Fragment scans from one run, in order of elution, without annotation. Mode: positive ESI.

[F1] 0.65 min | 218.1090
215.0234 / 999
197.0167 / 422
179.0013 / 657
131.0054 / 342
105.0337 / 801

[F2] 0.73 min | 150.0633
106.0367 / 104
105.0344 / 999
96.0533 / 53
95.0488 / 338
77.0384 / 209

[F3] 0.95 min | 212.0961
151.0410 / 170
150.0322 / 57
149.0599 / 422
133.0262 / 53
122.0385 / 90
112.0399 / 210
106.0416 / 58
105.0338 / 999
95.0497 / 175
77.0377 / 68

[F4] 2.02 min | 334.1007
150.0637 / 140
149.0607 / 999
105.0332 / 231

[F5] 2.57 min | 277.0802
213.1160 / 250
205.0510 / 47
204.0470 / 645
186.0361 / 191
156.0140 / 569
125.0910 / 47
125.0729 / 44
124.0878 / 999
123.0812 / 45
122.0720 / 86
110.0603 / 40
108.0448 / 515
107.0597 / 48
92.0500 / 287

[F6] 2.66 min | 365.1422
365.1428 / 327
363.1680 / 999
306.1648 / 62
305.1617 / 301

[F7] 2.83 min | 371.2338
371.2313 / 58
369.2009 / 47
177.1151 / 136
149.0572 / 43
134.0915 / 64
133.0871 / 774
89.0601 / 999

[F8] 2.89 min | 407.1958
407.1937 / 999
350.1951 / 21
349.1898 / 243
285.0753 / 29
249.1153 / 35
149.0625 / 32
105.0335 / 21

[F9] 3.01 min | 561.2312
405.1496 / 61
389.1476 / 46
388.1443 / 172
387.1401 / 999
337.1115 / 88
250.0718 / 73
249.0693 / 805
231.0583 / 384
213.0477 / 103

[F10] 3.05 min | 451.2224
451.2230 / 999
449.2415 / 106
394.2261 / 37
393.2166 / 140
391.1993 / 110
279.1257 / 53
277.1112 / 41
268.1689 / 47
267.1628 / 106
249.0699 / 92
235.0903 / 41
233.0801 / 63
231.0592 / 58
215.0390 / 38

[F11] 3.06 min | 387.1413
385.2293 / 142
265.0406 / 171
250.0735 / 102
249.0681 / 698
247.0309 / 454
232.0601 / 113
231.0583 / 999
229.0195 / 126
217.0792 / 90
215.0390 / 70
213.0475 / 372
209.1565 / 77
195.0315 / 81
121.1039 / 72

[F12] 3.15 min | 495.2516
495.2506 / 999
493.2764 / 18
438.2462 / 47
437.2448 / 197
337.1046 / 32
283.1568 / 35
281.1407 / 27
268.1686 / 16
267.1613 / 52
265.1485 / 26
251.1310 / 37
211.0801 / 25
181.0530 / 27
151.0381 / 15

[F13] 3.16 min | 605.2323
605.2308 / 999
445.1905 / 38
399.1395 / 24
366.1494 / 44
365.1423 / 215
337.1104 / 101
295.1570 / 24
293.1429 / 33
292.1277 / 91
291.1249 / 242
267.1602 / 63
265.1074 / 23
250.1147 / 28
249.1194 / 62

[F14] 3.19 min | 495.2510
495.2501 / 999
493.2684 / 121
437.2411 / 150
435.2256 / 129
291.1264 / 87
283.1588 / 82
268.1628 / 69
267.1609 / 555
265.1411 / 116
265.1085 / 82
251.1312 / 100
185.0848 / 98
181.0533 / 83
151.0406 / 140

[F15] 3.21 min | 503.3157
503.3091 / 41
291.1290 / 40
267.1628 / 68
265.1664 / 58
265.1458 / 53
261.1126 / 69
177.1152 / 253
134.0906 / 99
133.0881 / 999
131.0710 / 62
107.0714 / 63
90.0644 / 93
89.0611 / 972
87.0447 / 48

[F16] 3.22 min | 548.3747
548.3754 / 74
503.3148 / 96
339.1160 / 45
338.1134 / 160
337.1115 / 999
323.1548 / 77
307.1583 / 44
267.1634 / 43
233.0831 / 148
177.1149 / 72
133.0897 / 120
89.0613 / 99

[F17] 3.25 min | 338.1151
338.1144 / 999
319.1571 / 308
249.1179 / 276
247.0882 / 256
121.0382 / 232
98.9760 / 232

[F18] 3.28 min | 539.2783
539.2783 / 999
537.3000 / 91
495.1675 / 49
481.2758 / 87
479.2582 / 50
471.1554 / 38
338.1147 / 49
337.1107 / 266
283.1570 / 54
265.1480 / 37
250.1209 / 57
249.1184 / 133
219.1084 / 39
181.0540 / 253

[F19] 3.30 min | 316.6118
249.1182 / 42
167.0729 / 57
150.0663 / 110
149.0620 / 999
105.0349 / 401

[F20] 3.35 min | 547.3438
545.2740 / 86
338.1146 / 277
337.1115 / 999
319.1114 / 199
307.1602 / 158
305.1433 / 102
301.1035 / 110
267.1625 / 253
261.1146 / 70
233.0816 / 186
177.1164 / 104
151.0394 / 69
133.0880 / 397
89.0607 / 210

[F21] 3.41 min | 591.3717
351.1913 / 56
349.1696 / 42
346.1228 / 48
337.1126 / 109
301.1366 / 70
267.1604 / 176
178.1215 / 59
177.1171 / 287
134.0906 / 70
133.0885 / 999
131.0702 / 99
89.0607 / 499

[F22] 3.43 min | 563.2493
563.2491 / 81
320.1173 / 153
319.1137 / 999
302.1058 / 52
301.1039 / 331
267.1633 / 50
263.0859 / 208
247.1014 / 44
245.0752 / 113

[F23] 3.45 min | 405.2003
193.0912 / 145
168.0777 / 92
167.0739 / 999
164.0816 / 43
163.0772 / 90
161.0635 / 108
131.0506 / 44
107.0508 / 43

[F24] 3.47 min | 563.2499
365.1441 / 86
337.1133 / 247
321.1376 / 150
320.1182 / 146
319.1143 / 999
317.0727 / 61
302.1081 / 103
301.1035 / 263
299.1027 / 78
281.0977 / 58
267.1632 / 342
263.0874 / 275
247.1026 / 166
245.0758 / 126

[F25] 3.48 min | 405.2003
219.1064 / 56
193.0914 / 121
187.0774 / 44
181.0899 / 44
168.0772 / 119
167.0739 / 999
163.0794 / 67
161.0630 / 81
149.0606 / 62
131.0517 / 54

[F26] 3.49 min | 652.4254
635.3992 / 69
338.1165 / 207
337.1122 / 999
177.1169 / 106
133.0883 / 280
89.0609 / 114

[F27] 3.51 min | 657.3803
657.3804 / 999
472.2410 / 17
471.2357 / 99
470.2255 / 52
469.2211 / 219
393.2000 / 10
341.1656 / 12
301.1381 / 16
263.0865 / 17

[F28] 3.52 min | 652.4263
652.4194 / 48
635.3964 / 82
469.2222 / 402
465.1919 / 84
339.1172 / 44
338.1159 / 184
337.1123 / 999
263.0848 / 51
221.1434 / 49
177.1158 / 141
133.0883 / 283
89.0607 / 127

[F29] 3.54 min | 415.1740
415.1737 / 58
281.0964 / 75
264.0906 / 85
263.0863 / 999
246.0786 / 85
245.0757 / 875
227.0643 / 300
209.0527 / 47
205.0905 / 43
189.0484 / 50
173.0636 / 50

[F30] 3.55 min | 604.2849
433.1834 / 53
417.1784 / 45
416.1769 / 195
415.1733 / 999
281.0978 / 49
264.0897 / 59
263.0865 / 596
245.0754 / 237
227.0651 / 57

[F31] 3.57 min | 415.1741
415.1761 / 79
281.1013 / 65
264.0893 / 86
263.0866 / 999
246.0804 / 100
245.0756 / 949
227.0647 / 319
217.0848 / 41
209.0538 / 94
205.0913 / 43

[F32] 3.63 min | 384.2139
384.2139 / 999
382.2103 / 183
381.7105 / 220
381.2050 / 133
365.2074 / 75
277.1061 / 63
263.0904 / 75
245.0737 / 97
207.0603 / 57
196.0936 / 66
133.0908 / 92
119.0844 / 86
107.0493 / 69
89.0618 / 133

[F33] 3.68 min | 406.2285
406.2287 / 999
403.7220 / 234
403.2220 / 217
285.0756 / 77
277.1055 / 111
251.0826 / 83
233.0832 / 171
197.0167 / 63
177.1149 / 70
149.0625 / 78
144.0798 / 92
133.0853 / 79
105.0342 / 84
89.0575 / 64

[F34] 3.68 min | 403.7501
389.0951 / 405
381.2022 / 426
371.0956 / 573
285.0732 / 582
277.1023 / 405
267.0601 / 461
251.0892 / 468
233.0845 / 543
215.0294 / 601
197.0177 / 771
177.1189 / 410
133.0892 / 827
105.0353 / 999
89.0612 / 543

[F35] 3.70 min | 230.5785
216.0325 / 96
215.0288 / 999
198.0218 / 62
197.0175 / 669
180.0097 / 42
179.0064 / 387
163.0321 / 70
160.9954 / 130
150.0666 / 66
149.0632 / 505
106.0391 / 80
105.0358 / 948
95.0507 / 105
77.0397 / 57

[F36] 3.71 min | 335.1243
285.0724 / 445
267.0615 / 304
230.0765 / 999
225.0705 / 81
215.0289 / 537
207.0599 / 119
197.0181 / 333
181.0434 / 139
179.0064 / 189
163.0324 / 177
160.9953 / 72
149.0636 / 184
145.0208 / 63
105.0358 / 631

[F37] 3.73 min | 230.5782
216.0316 / 84
215.0285 / 999
198.0213 / 48
197.0174 / 622
179.0064 / 342
163.0317 / 77
160.9957 / 139
150.0672 / 68
149.0636 / 479
106.0395 / 99
105.0361 / 973
95.0512 / 91
77.0402 / 65

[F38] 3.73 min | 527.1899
325.1016 / 56
185.0858 / 225
182.0581 / 125
181.0546 / 999
155.0738 / 41
153.0589 / 93

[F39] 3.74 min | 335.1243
286.0769 / 71
285.0724 / 513
267.0619 / 295
230.0765 / 999
225.0698 / 76
215.0289 / 651
207.0599 / 107
197.0182 / 408
181.0445 / 149
179.0060 / 185
163.0317 / 195
160.9971 / 79
149.0638 / 212
105.0356 / 706

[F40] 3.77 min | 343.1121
285.0742 / 98
283.0353 / 330
265.0245 / 67
239.0063 / 157
238.0643 / 62
195.0152 / 85
181.0537 / 355
179.0071 / 69
164.0842 / 92
163.0786 / 730
163.0311 / 68
149.0634 / 272
106.0397 / 94
105.0362 / 999

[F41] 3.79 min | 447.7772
425.2335 / 118
277.1033 / 75
251.0866 / 75
236.0925 / 111
235.0912 / 858
234.0874 / 850
233.0854 / 999
230.0756 / 120
177.1176 / 99
149.0635 / 300
144.0812 / 58
133.0897 / 228
105.0362 / 59
89.0616 / 173

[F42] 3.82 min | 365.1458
365.1448 / 825
363.1835 / 125
349.2079 / 405
293.1426 / 105
285.0724 / 254
267.0649 / 115
251.1336 / 230
215.0280 / 999
197.0179 / 765
179.0056 / 283
175.1181 / 86
160.9977 / 146
149.0665 / 109
105.0371 / 82

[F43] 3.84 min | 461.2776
267.0566 / 84
263.0921 / 84
251.1656 / 89
249.1521 / 211
234.0922 / 147
233.0845 / 999
215.0297 / 75
177.1126 / 233
155.1031 / 78
146.0980 / 84
144.0804 / 101
133.0870 / 655
102.0698 / 75
89.0614 / 463

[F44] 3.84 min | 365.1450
365.1440 / 999
363.1906 / 181
349.2070 / 313
321.0255 / 122
285.0731 / 309
267.0610 / 191
251.1299 / 387
247.0886 / 104
215.0279 / 892
209.0762 / 103
197.0165 / 556
179.0042 / 204
160.9935 / 112
149.0667 / 119

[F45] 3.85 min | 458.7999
457.2354 / 78
251.1696 / 90
250.1605 / 72
249.1539 / 391
234.0872 / 260
233.0846 / 999
209.0805 / 64
177.1148 / 170
155.1017 / 96
149.0623 / 88
144.0792 / 67
133.0899 / 329
102.0684 / 152
89.0609 / 236

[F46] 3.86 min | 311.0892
311.0896 / 168
245.1097 / 121
230.0860 / 43
218.0291 / 80
173.0622 / 78
157.0828 / 62
156.0806 / 999
156.0153 / 363
155.0724 / 85
154.0648 / 116
149.0628 / 47
141.0557 / 47
108.0464 / 338
92.0508 / 179

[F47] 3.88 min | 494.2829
494.2821 / 999
492.2740 / 57
491.7742 / 104
491.2748 / 173
469.2594 / 27
319.1159 / 27
303.0392 / 21
301.1047 / 83
285.0729 / 30
251.0891 / 17
177.1124 / 24
144.0809 / 40
133.0894 / 76
89.0616 / 34

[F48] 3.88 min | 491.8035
489.2782 / 355
469.2608 / 188
319.1132 / 302
303.1562 / 226
301.1041 / 466
285.0731 / 219
281.1832 / 180
233.0814 / 322
215.0296 / 276
177.1169 / 535
166.0945 / 273
144.0804 / 313
133.0887 / 999
89.0627 / 719

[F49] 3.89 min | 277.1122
277.1111 / 999
197.0150 / 63
191.0657 / 54
125.0626 / 54
123.0822 / 58
121.1039 / 87
105.0719 / 64
105.0359 / 145

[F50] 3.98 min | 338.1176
338.1189 / 999
336.1977 / 927
275.0660 / 424
267.0645 / 273
259.0779 / 311
247.0967 / 242
215.0284 / 481
197.0201 / 559
160.9962 / 251
137.0983 / 248
125.0616 / 239
105.0366 / 323

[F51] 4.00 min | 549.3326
365.1451 / 51
338.1179 / 187
337.1142 / 999
233.0857 / 169
177.1162 / 94
144.0801 / 41
133.0897 / 154
89.0610 / 90

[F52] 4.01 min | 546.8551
545.2946 / 42
339.1214 / 41
338.1182 / 180
337.1148 / 999
233.0856 / 160
177.1175 / 82
133.0891 / 168
89.0614 / 77

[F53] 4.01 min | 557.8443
555.2147 / 118
349.2031 / 155
349.1691 / 95
337.1134 / 166
277.1033 / 484
259.0913 / 172
221.1438 / 153
177.1165 / 430
166.0938 / 276
149.0642 / 95
144.0802 / 430
133.0901 / 999
124.0835 / 160
89.0617 / 434

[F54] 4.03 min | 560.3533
558.3199 / 105
557.8128 / 294
557.3142 / 323
349.2064 / 106
338.1159 / 100
337.1140 / 999
249.1542 / 205
177.1182 / 283
155.1043 / 118
144.0796 / 85
133.0893 / 858
124.0843 / 192
102.0697 / 265
89.0619 / 380

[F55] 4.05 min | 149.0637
149.0633 / 112
106.0405 / 111
105.0369 / 999
95.0513 / 328
77.0406 / 200

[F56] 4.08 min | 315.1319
150.0673 / 103
149.0634 / 999
105.0354 / 333

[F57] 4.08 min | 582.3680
579.8326 / 283
579.3276 / 475
338.1171 / 190
337.1162 / 833
268.1005 / 161
267.1655 / 836
265.1487 / 324
177.1166 / 435
155.1054 / 185
144.0815 / 265
133.0901 / 999
102.0697 / 368
89.0615 / 470
80.0569 / 187

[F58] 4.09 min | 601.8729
409.0643 / 192
407.0681 / 675
365.1423 / 266
337.1139 / 321
285.0747 / 173
221.1490 / 147
177.1175 / 639
166.0967 / 190
146.0972 / 208
144.0817 / 383
133.0885 / 999
124.0830 / 291
102.0714 / 192
89.0612 / 729

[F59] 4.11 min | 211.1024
149.0627 / 603
106.0386 / 56
105.0364 / 999
95.0510 / 160
77.0413 / 52

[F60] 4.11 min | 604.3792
602.3439 / 164
601.8484 / 192
601.3417 / 560
365.1448 / 411
337.1161 / 447
221.1400 / 174
177.1183 / 629
166.0961 / 263
155.1072 / 171
146.0984 / 210
133.0894 / 999
124.0849 / 326
102.0682 / 200
89.0603 / 368

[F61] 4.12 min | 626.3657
626.3649 / 960
624.0497 / 256
623.8585 / 55
623.3602 / 77
623.0480 / 999
622.0482 / 55
559.0303 / 41
541.0225 / 61
337.1159 / 52
177.1191 / 59
133.0901 / 188
89.0622 / 99

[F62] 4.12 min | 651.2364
649.3786 / 101
648.8794 / 238
648.3776 / 290
338.1189 / 180
337.1144 / 999

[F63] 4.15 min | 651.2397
649.3820 / 56
648.8794 / 171
648.3795 / 245
338.1189 / 214
337.1150 / 999

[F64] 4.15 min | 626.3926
624.0513 / 329
623.0477 / 999
541.0220 / 79
337.1160 / 77
151.0430 / 97
133.0885 / 108
89.0633 / 69

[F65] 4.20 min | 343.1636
265.1032 / 52
247.0927 / 108
221.1108 / 64
181.0545 / 127
174.0813 / 60
164.0835 / 121
163.0805 / 999
155.1089 / 84
131.0868 / 44
125.0673 / 57
123.0846 / 82
107.0434 / 49
106.0362 / 70
105.0360 / 842

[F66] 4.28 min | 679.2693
366.1499 / 175
365.2033 / 65
365.1458 / 999
338.1203 / 84
337.1144 / 471
335.1943 / 73

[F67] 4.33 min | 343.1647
215.0291 / 79
211.1769 / 52
164.0837 / 107
163.0802 / 999
147.1234 / 51
143.0811 / 62
139.0786 / 90
131.0865 / 50
125.0966 / 66
123.0827 / 82
119.0895 / 53
111.0824 / 74
106.0390 / 128
105.0353 / 876

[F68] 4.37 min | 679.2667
677.3969 / 47
367.1518 / 49
366.1490 / 242
365.1991 / 49
365.1460 / 999
363.1850 / 42
351.2233 / 47
338.1194 / 129
337.1148 / 641
335.1954 / 99

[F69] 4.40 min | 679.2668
465.1923 / 57
366.1496 / 270
365.2016 / 65
365.1470 / 999
351.2216 / 45
338.1161 / 81
337.1144 / 530

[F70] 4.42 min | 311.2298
309.1780 / 68
215.0253 / 79
175.1505 / 52
163.1156 / 63
149.0633 / 999
147.1189 / 81
137.1022 / 79
135.1206 / 61
135.0823 / 60
133.1054 / 47
125.0678 / 71
123.0838 / 106
105.0357 / 365
99.0452 / 51

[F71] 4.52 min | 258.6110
233.0393 / 50
216.0322 / 47
215.0284 / 722
211.0344 / 51
209.0770 / 48
197.0176 / 386
179.0063 / 239
163.0797 / 389
160.9947 / 80
133.0200 / 45
106.0396 / 117
105.0360 / 999

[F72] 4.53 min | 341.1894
295.0951 / 93
287.1304 / 106
269.1154 / 237
258.1114 / 113
253.0244 / 150
247.0907 / 105
215.0263 / 139
209.0331 / 103
167.0279 / 97
163.0790 / 999
149.0141 / 231
109.1045 / 100
105.0351 / 945
93.0710 / 98

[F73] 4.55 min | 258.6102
233.0396 / 48
216.0312 / 59
215.0280 / 621
198.0219 / 43
197.0174 / 462
179.0060 / 202
164.0821 / 47
163.0797 / 446
160.9938 / 69
133.0221 / 52
106.0401 / 122
105.0355 / 999
95.0513 / 58

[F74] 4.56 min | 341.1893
287.1223 / 111
269.1234 / 84
253.1229 / 58
215.0281 / 139
209.0262 / 86
197.0179 / 105
164.0829 / 82
163.0795 / 934
150.9897 / 132
149.0186 / 125
147.0828 / 58
131.0048 / 98
106.0393 / 119
105.0357 / 999

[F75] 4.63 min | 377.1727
313.1046 / 271
295.0941 / 602
277.0806 / 73
259.1123 / 85
258.1089 / 999
215.0286 / 787
209.0723 / 125
206.0933 / 106
197.0891 / 244
197.0180 / 463
191.0653 / 95
179.0066 / 231
145.0729 / 80
105.0358 / 274

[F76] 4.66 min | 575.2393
338.1160 / 201
337.1137 / 999
262.1204 / 78
261.1170 / 628

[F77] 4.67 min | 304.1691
288.1287 / 147
287.1243 / 876
269.1122 / 501
251.1019 / 154
247.0906 / 173
233.0387 / 144
231.0969 / 367
229.0789 / 129
215.0300 / 999
197.0184 / 558
191.0642 / 128
179.0061 / 212
160.9946 / 129
105.0352 / 262

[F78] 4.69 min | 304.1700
287.1233 / 717
271.1284 / 162
269.1148 / 446
251.1005 / 149
247.0911 / 181
231.0968 / 346
229.0791 / 112
217.0784 / 107
216.0319 / 151
215.0288 / 999
209.0766 / 126
197.0161 / 426
179.0072 / 268
105.0354 / 267

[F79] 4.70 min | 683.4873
387.2160 / 118
369.2063 / 56
354.2428 / 193
353.2392 / 999

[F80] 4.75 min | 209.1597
149.0622 / 420
105.0355 / 999
95.0500 / 101
91.0586 / 42
77.0397 / 48

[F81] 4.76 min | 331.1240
331.1241 / 279
150.0681 / 115
149.0636 / 999
105.0366 / 257
93.0729 / 42

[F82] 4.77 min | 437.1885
437.1868 / 105
435.2815 / 96
435.2498 / 87
435.1729 / 999
377.1664 / 162
317.1427 / 55
235.1386 / 192
175.1159 / 95

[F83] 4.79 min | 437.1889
437.1866 / 131
435.2780 / 191
435.2538 / 156
435.1727 / 999
377.1678 / 184
317.1456 / 97
246.1462 / 66
245.1453 / 78
236.1419 / 60
235.1396 / 263
228.1375 / 69
227.1318 / 50
175.1159 / 168
133.1033 / 58

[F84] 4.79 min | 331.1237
331.1256 / 108
215.0293 / 44
150.0676 / 107
149.0632 / 999
107.0873 / 44
105.0358 / 357

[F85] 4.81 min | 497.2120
497.2110 / 280
495.3081 / 50
495.2622 / 40
438.1978 / 56
437.1885 / 247
377.1684 / 157
317.1461 / 65
262.1193 / 149
261.1157 / 999
260.1081 / 55
259.1009 / 359
257.1222 / 41
235.1368 / 53
175.1135 / 103

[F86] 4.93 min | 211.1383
150.0699 / 63
149.0638 / 414
106.0379 / 68
105.0359 / 999
95.0502 / 105
77.0399 / 41

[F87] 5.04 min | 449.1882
449.1884 / 999
447.2856 / 88
447.2452 / 57
334.1050 / 51
333.1020 / 304
259.1587 / 45
241.1464 / 66
233.0829 / 84
227.1334 / 70
215.0295 / 37
139.1160 / 44
139.0537 / 39
125.0986 / 46
97.1014 / 50

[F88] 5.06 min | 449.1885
449.1881 / 999
447.2926 / 78
447.2460 / 86
334.1087 / 41
333.1028 / 207
259.1599 / 45
245.1488 / 58
241.1482 / 93
233.0818 / 38
227.1355 / 46
149.0656 / 41
139.1149 / 63
125.0987 / 42
121.1040 / 37

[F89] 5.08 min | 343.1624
247.0859 / 55
215.0297 / 83
197.0171 / 68
179.0732 / 63
164.0825 / 63
163.1129 / 53
163.0788 / 829
153.1286 / 59
151.1177 / 53
149.0630 / 86
147.1237 / 56
123.0840 / 92
106.0384 / 110
105.0355 / 999

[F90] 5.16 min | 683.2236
387.2145 / 70
369.2068 / 45
366.1503 / 150
365.1445 / 150
355.1115 / 43
354.1082 / 216
353.2319 / 61
353.1078 / 999
338.1146 / 95
337.1128 / 120

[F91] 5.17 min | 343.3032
241.2417 / 161
240.2383 / 999
183.1767 / 43
163.0785 / 218
105.0346 / 192

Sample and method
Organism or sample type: Homo sapiens
Mass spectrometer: maXis
Preparation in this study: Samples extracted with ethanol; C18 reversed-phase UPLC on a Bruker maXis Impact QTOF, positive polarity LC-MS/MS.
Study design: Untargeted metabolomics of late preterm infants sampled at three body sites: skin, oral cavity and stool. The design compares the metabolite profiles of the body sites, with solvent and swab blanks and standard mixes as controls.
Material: skin swab
Method: C18 RP-UPLC maXis Impact positive mode
Clinical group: healthy late preterm infant
